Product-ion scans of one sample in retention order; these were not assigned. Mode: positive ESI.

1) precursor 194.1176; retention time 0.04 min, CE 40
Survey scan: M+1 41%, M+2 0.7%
194.1173/100
135.0439/94
58.0660/25
107.0494/16
149.0592/6
148.1116/5

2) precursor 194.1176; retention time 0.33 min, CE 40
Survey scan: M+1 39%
194.1173/100
135.0440/89
58.0660/26
107.0492/17
176.1061/4

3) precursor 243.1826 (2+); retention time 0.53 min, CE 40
102.0917/100
243.1824/53
123.1169/29
302.1954/28
81.0705/18
193.1383/12
62.0609/12
84.0813/9
202.1071/6
424.3040/5
128.1070/4

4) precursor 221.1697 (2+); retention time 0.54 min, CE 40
58.0660/100
102.0917/99
221.1694/70
123.1169/67
258.1696/63
81.0705/38
62.0609/20
171.1251/18
84.0813/16
302.1950/13
140.1432/12
380.2787/11
85.0654/6
67.0550/6

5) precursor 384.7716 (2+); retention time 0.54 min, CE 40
102.0917/100
384.7713/86
84.0813/18
123.1169/17
81.0705/15
202.1071/15
585.3739/7
145.0493/6
128.1069/5
62.0609/5
284.1849/4

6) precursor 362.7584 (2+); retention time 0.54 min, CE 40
362.7582/100
102.0917/59
58.0660/37
202.1071/20
123.1169/19
81.0705/18
84.0813/18
140.1432/11
145.0493/9
90.9771/6
541.3473/6
341.2430/4
62.0609/4
95.0860/3

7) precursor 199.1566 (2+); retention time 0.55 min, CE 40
58.0660/100
258.1696/43
123.1169/35
199.1568/26
74.0971/24
81.0705/18
139.1227/9
100.0762/6
84.0814/6
380.2790/6

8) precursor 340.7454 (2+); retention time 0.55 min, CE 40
340.7450/100
58.0660/82
202.1071/19
81.0706/17
123.1169/16
140.1433/16
145.0491/12
84.0813/11
541.3469/5
90.9770/4
212.1644/4
95.0859/4
102.0915/4
171.1251/4

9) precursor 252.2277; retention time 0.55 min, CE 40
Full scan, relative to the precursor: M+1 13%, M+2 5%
102.0916/100
123.1172/95
58.0661/87
194.1176/87
72.0819/85
136.0607/74
104.0984/71
84.9943/68

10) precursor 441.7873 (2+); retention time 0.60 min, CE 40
441.7866/100
102.0917/61
84.0813/28
123.1169/26
216.1227/25
202.1070/24
334.7267/22
81.0705/22
159.0649/11
145.0493/10
99.0444/9
115.0391/7
585.3729/6
284.1850/6

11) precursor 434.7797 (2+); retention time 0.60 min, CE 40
434.7787/100
102.0917/62
202.1071/42
123.1169/29
84.0813/24
334.7273/23
81.0705/23
145.0493/22
284.1850/7
585.3755/4
95.0858/4
99.0442/4
184.1332/4
128.1069/4

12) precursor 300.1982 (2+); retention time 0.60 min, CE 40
300.1972/100
102.0917/88
193.1383/66
123.1170/59
216.1228/42
81.0704/31
202.1074/27
159.0648/20
84.0815/19
302.1955/19
99.0443/17
145.0492/17
58.0660/16
250.1541/14

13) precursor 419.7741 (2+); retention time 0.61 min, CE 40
419.7735/100
312.7139/31
202.1071/28
84.0813/27
123.1169/26
81.0705/23
216.1227/23
145.0494/12
140.1432/11
159.0650/10
99.0445/10
102.0917/8
541.3469/8
115.0388/6

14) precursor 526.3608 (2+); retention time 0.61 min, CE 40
526.3596/100
102.0917/84
84.0814/31
202.1071/19
123.1169/15
81.0704/15
145.0494/9
184.1692/7
375.7661/7
128.1071/6
868.5457/5
284.1852/5
89.0600/4
285.1794/3

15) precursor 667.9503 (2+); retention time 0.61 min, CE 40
667.9499/100
102.0917/57
202.1069/16
123.1169/12
145.0494/7
184.1693/5
128.1070/4
1151.7273/4
285.1808/4
517.3533/4
284.1849/3
166.1587/3

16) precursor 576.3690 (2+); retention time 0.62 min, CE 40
576.3683/100
102.0917/48
202.1071/42
84.0813/31
145.0493/21
123.1169/20
81.0705/16
476.3158/7
284.1846/6
285.1801/6
284.6830/4
99.0445/4
166.1587/4
375.7676/3

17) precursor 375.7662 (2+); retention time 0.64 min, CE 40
334.7268/100
102.0917/53
202.1070/32
84.0814/23
335.2284/19
375.7662/18
81.0705/15
123.1168/15
145.0495/12
58.0660/8
184.1327/7
285.1807/7
284.1861/5
234.1779/4

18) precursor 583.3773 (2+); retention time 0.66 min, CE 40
583.3757/100
102.0916/42
84.0813/34
202.1069/24
216.1226/22
123.1168/20
81.0704/16
145.0493/11
159.0649/10
99.0444/8
476.3159/7
285.1807/7
115.0391/5
284.1848/5

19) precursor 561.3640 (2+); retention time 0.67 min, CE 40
561.3630/100
84.0813/56
202.1071/44
123.1168/38
81.0704/28
216.1226/26
145.0493/21
140.1431/18
99.0445/13
159.0654/11
102.0915/10
298.2016/10
495.3427/10
454.3026/9

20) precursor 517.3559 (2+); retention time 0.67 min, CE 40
476.3155/100
102.0916/65
84.0813/47
517.3551/40
202.1070/37
476.8174/28
123.1169/21
81.0704/18
145.0493/15
375.7657/11
285.1803/11
284.1844/6
166.1589/5
324.2161/4

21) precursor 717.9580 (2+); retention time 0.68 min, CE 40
717.9581/100
202.1070/29
102.0916/26
145.0493/15
123.1168/13
284.1852/6
285.1797/5
567.3668/5
99.0444/4
324.2176/3
184.1696/3
485.2833/3
617.9084/2
517.3539/2

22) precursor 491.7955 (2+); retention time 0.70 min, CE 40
491.7947/100
202.1069/65
84.0813/48
123.1168/42
81.0705/38
145.0492/35
216.1225/35
391.7423/32
384.7344/30
99.0444/20
102.0917/17
159.0646/14
284.1848/10
115.0390/10

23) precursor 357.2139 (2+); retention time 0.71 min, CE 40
250.1533/100
216.1228/91
123.1169/74
99.0444/67
357.2137/64
202.1076/60
159.0649/48
81.0705/42
84.0813/41
68.8917/40
102.0919/38
218.9841/36
88.1125/27
143.0947/21

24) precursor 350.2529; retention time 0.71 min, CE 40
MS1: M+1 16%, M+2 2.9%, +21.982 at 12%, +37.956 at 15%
88.1131/100
74.0970/99
220.8921/95
97.0185/88
145.0508/88
117.1425/88
78.9512/79
84.0145/78
50.9035/71

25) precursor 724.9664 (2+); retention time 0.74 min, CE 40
724.9658/100
102.0916/35
202.1069/16
216.1227/15
123.1168/14
159.0650/8
145.0493/8
285.1802/6
617.9058/4
284.1849/4
115.0390/3
517.3536/3
166.1588/3
128.1068/3

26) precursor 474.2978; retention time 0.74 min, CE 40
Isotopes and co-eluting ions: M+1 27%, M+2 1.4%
88.1125/100

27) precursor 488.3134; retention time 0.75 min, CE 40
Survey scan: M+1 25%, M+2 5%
102.1281/100
60.0816/6
85.1017/5

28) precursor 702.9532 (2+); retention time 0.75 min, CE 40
702.9528/100
202.1072/29
123.1167/21
145.0495/12
216.1232/12
140.1435/11
102.0918/9
636.9314/8
99.0445/8
159.0654/7
298.2013/7
285.1797/6
341.2421/6
166.1590/6

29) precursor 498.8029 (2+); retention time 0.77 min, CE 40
498.8025/100
216.1227/66
391.7426/45
84.0813/41
123.1169/38
202.1069/35
159.0650/31
81.0705/31
99.0444/23
145.0493/19
115.0391/18
102.0917/18
699.4059/16
392.2446/9

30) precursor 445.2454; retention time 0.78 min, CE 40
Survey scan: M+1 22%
59.0612/100

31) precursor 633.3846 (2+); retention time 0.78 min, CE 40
633.3849/100
202.1070/43
123.1169/24
216.1227/22
145.0494/18
159.0652/10
99.0445/9
102.0916/8
533.3311/7
285.1810/7
284.1851/7
526.3245/7
115.0390/5
432.7827/5

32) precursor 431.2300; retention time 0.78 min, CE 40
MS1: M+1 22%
81.0708/100
84.0812/85
202.1069/82
88.1124/62
263.0644/61
123.1166/57
322.3966/57
414.0677/49
175.0147/49
125.8877/48
58.0662/47
261.8103/43
64.9045/42

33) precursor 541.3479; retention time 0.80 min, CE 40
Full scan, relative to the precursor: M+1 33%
130.0867/100
541.3478/77
73.0291/66
84.0814/45
102.0917/44
58.9834/31
89.0602/29
300.6833/28
310.9796/26

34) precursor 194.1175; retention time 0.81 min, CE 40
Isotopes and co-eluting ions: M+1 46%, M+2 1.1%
194.1172/100
135.0439/85
58.0660/21
107.0492/9
149.0597/6
176.1066/5

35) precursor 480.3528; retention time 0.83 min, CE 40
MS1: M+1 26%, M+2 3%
68.3955/100
68.3994/64
88.1124/59
253.5187/38
58.8633/35
161.2896/35
127.0835/35
113.1164/32
118.5157/31
70.8145/30

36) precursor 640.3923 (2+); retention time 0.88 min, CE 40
640.3922/100
216.1226/44
202.1070/25
123.1168/23
159.0649/21
99.0444/16
533.3314/15
102.0916/13
115.0391/12
145.0493/11
982.5798/9
285.1802/7
432.7813/7
298.2004/6

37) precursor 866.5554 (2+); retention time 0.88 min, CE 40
866.5482/100
202.1070/48
216.1229/30
123.1168/26
145.0493/21
285.1792/20
159.0652/15
184.1690/11
284.1840/9
166.1588/9
760.0009/7
324.2157/7
298.1997/7
715.9651/6

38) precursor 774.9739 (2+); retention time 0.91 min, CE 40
202.1068/100
774.9728/81
145.0493/57
123.1169/55
216.1227/46
285.1802/27
159.0636/26
284.1842/18
166.1580/14
115.0386/13
203.1093/13
668.4105/11
367.2592/10
567.3649/10

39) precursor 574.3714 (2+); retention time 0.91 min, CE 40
533.3318/100
84.0813/62
202.1068/51
533.8323/33
574.3704/30
123.1170/28
216.1225/26
145.0488/23
81.0705/22
102.0917/20
159.0654/12
99.0443/12
432.7787/11
285.1808/10

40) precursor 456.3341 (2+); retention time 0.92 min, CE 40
88.1124/100
368.2943/53
72.0814/47
89.0602/41
102.1282/41
68.9492/39
68.9526/35
133.0858/33
439.3654/30
333.3686/27
71.0863/25
330.0497/23
495.0312/22
96.5879/22

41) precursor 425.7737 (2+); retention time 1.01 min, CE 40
425.7735/100
202.1070/45
84.0813/22
123.1167/21
145.0494/21
81.0704/21
384.7340/19
184.1327/10
284.6831/8
385.2353/6
143.0940/5
88.1125/5
68.6383/5
99.0444/5

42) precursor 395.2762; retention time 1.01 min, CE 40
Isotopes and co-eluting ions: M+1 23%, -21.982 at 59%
395.2755/100
123.1173/4
81.0702/3
278.3111/3

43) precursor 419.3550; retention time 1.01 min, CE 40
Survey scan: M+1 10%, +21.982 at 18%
71.0861/100
149.0232/94
85.0289/64
57.0707/55
85.1018/42
297.9382/38
59.0389/38
81.0703/36
291.6996/36
59.0612/35
354.2585/34
219.8674/34
69.0702/34
171.0825/33

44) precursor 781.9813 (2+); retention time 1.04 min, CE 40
781.9803/100
216.1228/31
202.1071/24
123.1169/18
159.0650/17
145.0493/13
285.1809/9
115.0393/7
298.1999/7
1265.7683/7
574.3700/7
674.9150/6
533.3312/6
166.1576/5

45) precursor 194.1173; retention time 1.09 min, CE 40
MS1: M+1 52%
194.1172/100
135.0439/87
58.0660/24
107.0491/14
148.1116/4
149.0587/4

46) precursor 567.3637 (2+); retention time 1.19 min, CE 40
567.3633/100
202.1072/39
84.0814/34
123.1168/23
526.3242/22
145.0492/18
81.0705/17
285.1806/9
102.0915/6
284.1848/5
526.8272/5
166.1589/4
284.6825/4
485.2821/3

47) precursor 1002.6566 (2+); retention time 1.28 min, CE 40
184.0731/100
1002.6537/60
1902.2045/48
496.3378/23
1903.1841/19
755.4922/16
1901.2158/15
182.9896/15
262.9561/14
1406.8702/14
478.3271/13
510.3511/13
1509.9556/10
198.0891/10

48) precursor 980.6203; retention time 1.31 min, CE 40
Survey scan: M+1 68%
104.1073/100
820.8608/42
911.4053/41
908.0526/39
78.9344/31
68.9872/31

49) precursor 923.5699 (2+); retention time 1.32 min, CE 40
923.5619/100
202.1070/91
216.1225/83
159.0643/46
145.0488/45
285.1804/29
298.1997/28
1549.9409/21
283.2625/19
716.4677/19
858.0409/13
675.4313/13
367.2578/11
166.1576/11

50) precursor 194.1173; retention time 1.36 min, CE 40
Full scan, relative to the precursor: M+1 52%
194.1171/100
135.0439/81
58.0660/25
107.0493/14
148.1118/4
133.0646/3

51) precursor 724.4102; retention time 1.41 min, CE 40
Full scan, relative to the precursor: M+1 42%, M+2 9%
88.1126/100

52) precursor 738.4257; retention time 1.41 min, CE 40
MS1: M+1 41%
102.1280/100
85.1017/9
60.0816/6

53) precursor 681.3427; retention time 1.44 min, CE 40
498.5288/100
668.3768/85
344.0378/80
78.0513/68
225.9984/66

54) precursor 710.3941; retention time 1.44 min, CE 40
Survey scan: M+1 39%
74.0971/100

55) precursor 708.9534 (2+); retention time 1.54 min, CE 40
708.9532/100
202.1071/39
145.0495/21
123.1167/17
667.9144/15
285.1810/9
668.4161/7
102.0917/6
284.1853/5
166.1585/4
324.2166/4
228.1227/4
99.0447/3
227.1378/3

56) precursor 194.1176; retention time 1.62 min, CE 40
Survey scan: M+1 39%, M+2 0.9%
194.1173/100
135.0440/92
58.0661/26
107.0496/16
149.0598/4

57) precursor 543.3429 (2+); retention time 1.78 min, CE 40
104.1073/100
543.3425/35
86.0970/19
198.9675/10
513.8073/7
506.3598/5
184.0733/5
180.9570/5
982.5724/4

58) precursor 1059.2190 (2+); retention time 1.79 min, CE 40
1059.2144/100
184.0730/45
2014.3331/23
524.3708/9
506.3605/9
262.9561/7
2015.3129/7
2013.3545/7
797.0288/7
1490.9501/7
182.9897/5
198.0881/5
1489.9662/5
538.3879/5

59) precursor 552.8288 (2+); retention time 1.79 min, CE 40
104.1073/100
184.0730/59
86.0970/52
506.3603/23
581.2845/22
524.3712/20
124.9996/17
525.2646/12
102.0918/11
552.8274/7
217.9390/7
163.0147/6
1029.1051/6
565.5309/6

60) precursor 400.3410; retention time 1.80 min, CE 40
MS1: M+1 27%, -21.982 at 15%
85.0289/100
400.3397/55
57.0706/8
60.0814/8
311.2926/6
88.1127/6
102.1279/5
251.8932/4

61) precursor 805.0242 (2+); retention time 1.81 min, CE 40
805.0207/100
1505.9445/53
543.3475/45
184.0724/30
543.8500/29
1001.3120/24
1132.3655/24
558.2980/23
519.8187/22
204.0705/22
514.6259/21
198.9663/21
506.3619/20
141.3637/18

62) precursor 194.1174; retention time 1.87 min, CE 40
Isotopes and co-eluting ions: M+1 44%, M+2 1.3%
194.1172/100
135.0439/94
58.0660/24
107.0494/17
148.1115/5

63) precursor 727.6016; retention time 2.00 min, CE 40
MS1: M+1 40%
59.0612/100
184.0732/5

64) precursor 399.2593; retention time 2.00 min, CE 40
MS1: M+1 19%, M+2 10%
161.0293/100
133.0346/47
399.2580/39
103.0244/10
68.8895/10
57.0707/8
199.0725/6
143.0195/6
151.0446/5
85.0142/5
333.2468/5
81.0702/5
299.1611/5
381.2475/4

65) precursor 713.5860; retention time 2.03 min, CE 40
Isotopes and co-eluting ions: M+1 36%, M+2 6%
68.4436/100
305.1068/22
56.7757/19
53.0146/19
95.7262/18
64.5867/17

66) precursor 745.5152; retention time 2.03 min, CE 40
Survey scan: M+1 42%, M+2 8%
313.2047/100
415.2361/60
331.2147/45
295.1922/34
56.9656/19
387.2416/13
68.9803/13
68.9767/12
369.2309/9
598.2112/7

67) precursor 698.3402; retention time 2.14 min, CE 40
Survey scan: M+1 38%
99.0267/100
653.2842/75
651.5147/42
453.7015/39
435.4963/37
220.8700/36
284.8571/36
553.4894/36
365.0343/35
295.9487/35
147.1158/33

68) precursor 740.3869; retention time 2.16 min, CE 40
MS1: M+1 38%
88.1126/100

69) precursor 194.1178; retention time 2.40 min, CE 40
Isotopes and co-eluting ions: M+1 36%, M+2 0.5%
194.1173/100
135.0439/85
58.0660/25
107.0493/16
176.1061/5
149.0597/4

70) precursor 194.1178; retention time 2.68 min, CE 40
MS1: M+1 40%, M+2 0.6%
194.1172/100
135.0439/82
58.0660/19
107.0495/16
148.1116/5
176.1068/5
149.0598/4
134.0961/3

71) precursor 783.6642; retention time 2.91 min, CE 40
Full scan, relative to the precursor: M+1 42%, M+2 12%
59.0613/100

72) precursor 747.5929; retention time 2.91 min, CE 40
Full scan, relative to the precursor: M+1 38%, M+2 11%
747.5908/100
481.3250/2
328.9995/2
312.1340/2
209.2079/1
242.0231/1
427.8677/1
297.7065/1
181.0237/1
324.3082/1

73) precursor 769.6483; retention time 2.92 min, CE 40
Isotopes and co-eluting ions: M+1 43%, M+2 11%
486.9615/100
207.7643/89
493.1665/84
225.0598/72
159.8902/71

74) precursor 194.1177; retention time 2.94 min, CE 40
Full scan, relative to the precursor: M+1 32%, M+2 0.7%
194.1171/100
135.0439/86
58.0660/22
107.0495/16

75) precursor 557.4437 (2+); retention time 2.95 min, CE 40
378.2882/100
341.2356/27
378.7890/23
112.0283/20
149.0120/15
131.0014/14
323.2244/12
223.0481/10
359.2462/8
95.0858/6

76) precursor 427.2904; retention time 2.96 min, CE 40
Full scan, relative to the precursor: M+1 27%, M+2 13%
161.0292/100
133.0346/43
427.2889/34
103.0245/9
131.0186/7
151.0446/7
143.0188/5
293.9308/5
372.4501/4
358.9485/4

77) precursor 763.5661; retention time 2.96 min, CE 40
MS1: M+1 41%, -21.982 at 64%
633.4983/100
763.5614/79
70.0590/55
542.2034/38
702.5800/38
316.2798/36
473.5329/36
64.0252/32

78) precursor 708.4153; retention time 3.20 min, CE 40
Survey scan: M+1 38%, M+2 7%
88.1126/100

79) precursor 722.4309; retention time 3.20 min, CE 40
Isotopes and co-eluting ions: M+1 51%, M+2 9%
102.1281/100
60.0816/8
85.1017/4

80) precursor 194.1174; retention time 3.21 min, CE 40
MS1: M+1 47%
194.1172/100
135.0439/76
58.0660/19
107.0494/14
148.1118/7
176.1075/4
149.0598/4
152.0700/4

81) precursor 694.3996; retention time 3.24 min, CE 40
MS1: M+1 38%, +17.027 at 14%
74.0971/100

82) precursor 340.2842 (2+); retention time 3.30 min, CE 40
340.2841/100
58.0660/70
283.2625/37
123.1169/33
258.1695/30
81.0705/24
102.0917/19
84.0813/13
57.0708/9
140.1430/8
212.1639/8
95.0860/7
397.3048/6
62.0609/5

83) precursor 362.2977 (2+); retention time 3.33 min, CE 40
102.0916/100
362.2968/95
283.2624/32
123.1168/32
340.3201/25
81.0704/24
84.0813/14
302.1953/13
62.0608/10
540.4242/6
95.0859/6
58.0660/6
57.0707/6
67.0550/5

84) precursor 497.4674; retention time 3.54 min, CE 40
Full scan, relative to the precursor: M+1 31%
88.1126/100

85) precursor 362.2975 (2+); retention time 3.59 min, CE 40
362.2971/100
312.2527/41
283.2625/39
102.0917/28
202.1070/24
340.3208/24
81.0704/22
123.1169/20
58.0660/17
145.0491/16
57.0708/16
84.0814/13
85.0653/13
312.7536/10

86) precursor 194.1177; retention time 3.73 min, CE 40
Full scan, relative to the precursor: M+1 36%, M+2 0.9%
194.1171/100
135.0438/86
58.0660/25
107.0493/18
148.1119/6
133.0647/5
176.1061/4
149.0594/4
69.9529/4
152.0710/4

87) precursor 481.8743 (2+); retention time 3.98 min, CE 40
481.8722/100
283.2622/29
340.3198/24
202.1072/23
81.0704/22
123.1169/21
102.0916/21
84.0813/19
140.1432/14
145.0491/11
541.3439/9
95.0858/5
89.0600/4
67.0548/4

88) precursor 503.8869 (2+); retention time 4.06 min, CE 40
102.0917/100
503.8851/75
340.3201/26
283.2626/25
81.0705/23
84.0814/23
123.1169/20
202.1069/16
585.3741/9
145.0493/7
823.6005/7
95.0859/5
128.1070/5

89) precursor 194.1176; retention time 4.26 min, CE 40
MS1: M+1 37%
194.1172/100
135.0440/74
58.0660/22
107.0492/11
133.0648/5
176.1067/5
149.0590/5
152.0706/4
148.1121/4
69.9535/3

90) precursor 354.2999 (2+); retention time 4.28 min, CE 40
354.2995/100
58.0660/64
103.0757/33
123.1169/30
311.2937/27
258.1696/26
81.0705/22
368.3512/19
102.0917/15
84.0813/12
59.0499/10
57.0707/9
140.1433/8
95.0859/6

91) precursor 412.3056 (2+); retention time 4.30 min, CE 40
412.3037/100
202.1069/45
283.2622/37
123.1170/36
145.0493/30
81.0705/30
340.3196/26
102.0917/22
84.0815/20
88.1127/14
540.4252/12
99.0445/10
402.2113/7
58.0659/6

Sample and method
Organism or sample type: Mus musculus
MS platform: Thermo Q Exactive Plus Orbitrap
Genotype: Fgf21 floxed control (wild type)
Method: positive ion mode, reversed phase C18
Treatment: transverse aortic constriction
Time: 3 days post-surgery
Material: heart
Sample: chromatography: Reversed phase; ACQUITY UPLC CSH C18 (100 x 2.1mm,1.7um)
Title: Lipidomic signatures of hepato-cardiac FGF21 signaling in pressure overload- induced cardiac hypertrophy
